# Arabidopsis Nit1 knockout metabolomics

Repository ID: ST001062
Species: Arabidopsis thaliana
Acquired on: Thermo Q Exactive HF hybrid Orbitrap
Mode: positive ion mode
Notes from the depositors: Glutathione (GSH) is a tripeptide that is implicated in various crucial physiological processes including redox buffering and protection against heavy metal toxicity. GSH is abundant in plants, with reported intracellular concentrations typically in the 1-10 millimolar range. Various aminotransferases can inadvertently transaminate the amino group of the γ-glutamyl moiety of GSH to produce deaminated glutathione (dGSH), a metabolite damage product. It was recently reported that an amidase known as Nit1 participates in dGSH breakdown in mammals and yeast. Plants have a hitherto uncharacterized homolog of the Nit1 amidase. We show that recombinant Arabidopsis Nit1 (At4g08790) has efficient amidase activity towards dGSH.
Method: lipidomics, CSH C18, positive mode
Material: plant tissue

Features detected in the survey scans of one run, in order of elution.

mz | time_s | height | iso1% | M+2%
214.1463 | 710 | 4.6e5 | - | -
195.1577 | 710 | 3.5e5 | - | -
908.8665 | 710 | 7.1e5 | 79 | 32
731.6679 | 710 | 3.4e5 | 54 | -
131.1626 | 711 | 3.2e6 | - | -
163.1331 | 712 | 1.9e6 | - | -
214.0697 | 712 | 3.4e5 | - | -
214.0307 | 713 | 3.6e5 | - | -
214.1021 | 713 | 1.5e6 | - | -
980.7804 | 714 | 4.3e5 | 153 | -
279.1740 | 715 | 6.5e5 | - | -
214.1093 | 715 | 4.4e5 | - | -
1127.0636 | 716 | 1.7e6 | 87 | 32
135.0840 | 716 | 3.7e5 | - | -
369.3522 | 718 | 1.5e6 | 31 | -
914.8706 | 718 | 1.3e6 | 72 | -
954.9015 | 718 | 6.6e5 | 71 | 15
752.7290 | 718 | 4.0e5 | - | -
1017.2886 | 718 | 3.8e5 | - | -
1017.7897 | 719 | 9.5e5 | 160 | -
1021.2863 | 719 | 3.4e5 | - | -
149.0190 | 719 | 1.0e6 | - | -
435.3226 | 719 | 3.7e5 | - | -
608.6717 | 719 | 3.4e5 | - | -
545.5091 | 720 | 5.4e5 | - | -
989.8057 | 720 | 3.6e5 | - | -
210.0845 | 720 | 3.5e5 | - | -
988.3064 | 720 | 4.8e5 | 117 | -
1054.2995 | 721 | 1.4e6 | 204 | -
1024.8154 | 722 | 7.3e5 | 134 | -
663.4548 | 723 | 4.7e5 | - | -
1091.3082 | 723 | 2.0e6 | 169 | -
214.1010 | 723 | 1.4e6 | - | -
135.0840 | 723 | 3.6e5 | - | -
1061.3247 | 724 | 3.6e5 | 184 | -
371.2411 | 724 | 4.3e5 | - | -
536.4348 | 724 | 3.4e5 | - | -
192.0739 | 724 | 3.4e5 | - | -
1128.3185 | 725 | 4.0e6 | 173 | -
214.0804 | 725 | 1.8e6 | - | -
279.1456 | 725 | 7.1e5 | - | -
1101.8331 | 725 | 6.9e5 | - | -
947.8571 | 725 | 5.5e5 | 59 | -
942.9020 | 725 | 4.1e6 | 69 | 29
1098.8346 | 725 | 8.4e5 | 205 | -
613.5719 | 725 | 5.9e5 | 44 | -
1165.3276 | 726 | 2.3e6 | - | -
1135.8440 | 726 | 7.6e5 | 155 | -
214.1057 | 726 | 6.0e5 | - | -
129.6448 | 726 | 3.6e5 | - | -
131.1626 | 727 | 3.5e6 | - | -
1172.8531 | 727 | 1.2e6 | 121 | -
982.9324 | 727 | 5.1e5 | 59 | -
142.0042 | 727 | 3.3e5 | - | -
535.4309 | 728 | 1.0e6 | 53 | -
214.1456 | 729 | 4.0e5 | - | -
996.9491 | 730 | 2.0e6 | 78 | -
419.3162 | 730 | 4.4e5 | - | -
970.9332 | 730 | 2.8e6 | 79 | 28
613.5718 | 730 | 6.4e5 | - | -
397.3837 | 731 | 3.6e5 | - | -
1010.9629 | 732 | 4.1e5 | 65 | -
214.0315 | 732 | 3.8e5 | - | -
130.0502 | 732 | 3.3e5 | - | -
130.1614 | 733 | 8.0e5 | - | -
135.0840 | 733 | 4.4e5 | - | -
998.9645 | 734 | 2.0e6 | 68 | 24
149.0307 | 735 | 4.4e5 | - | -
279.1830 | 735 | 3.7e5 | - | -
397.3837 | 735 | 3.3e5 | - | -
149.0187 | 736 | 8.0e5 | - | -
225.2096 | 736 | 1.1e6 | - | -
338.3422 | 737 | 9.0e5 | - | -
532.4403 | 737 | 6.7e5 | - | -
149.0165 | 737 | 5.5e5 | - | -
209.0812 | 737 | 3.5e6 | - | -
1026.9952 | 737 | 7.2e5 | 81 | -
227.2068 | 737 | 3.9e5 | - | -
239.2251 | 737 | 3.8e5 | - | -
213.1914 | 738 | 5.6e5 | - | -
211.1940 | 738 | 1.5e6 | - | -
367.3365 | 739 | 1.3e6 | 33 | -
149.0301 | 739 | 4.5e5 | - | -
368.2707 | 739 | 3.8e5 | - | -
132.1385 | 740 | 8.9e5 | - | -
149.0317 | 741 | 4.6e5 | - | -
1049.9620 | 741 | 4.1e6 | 84 | 37
1027.9800 | 741 | 4.0e6 | 84 | 29
659.6349 | 741 | 3.2e6 | 50 | 14
1115.0847 | 741 | 1.5e6 | 90 | 33
283.2750 | 741 | 5.2e5 | - | -
161.1327 | 741 | 5.0e5 | - | -
243.2111 | 741 | 3.7e5 | - | -
1129.0993 | 742 | 5.9e5 | 73 | -
381.2837 | 743 | 5.5e5 | - | -
130.1615 | 744 | 7.9e5 | - | -
213.2329 | 744 | 3.4e5 | - | -
214.9524 | 744 | 3.4e5 | - | -
479.3935 | 745 | 1.6e6 | - | -
492.4055 | 745 | 1.2e6 | - | -
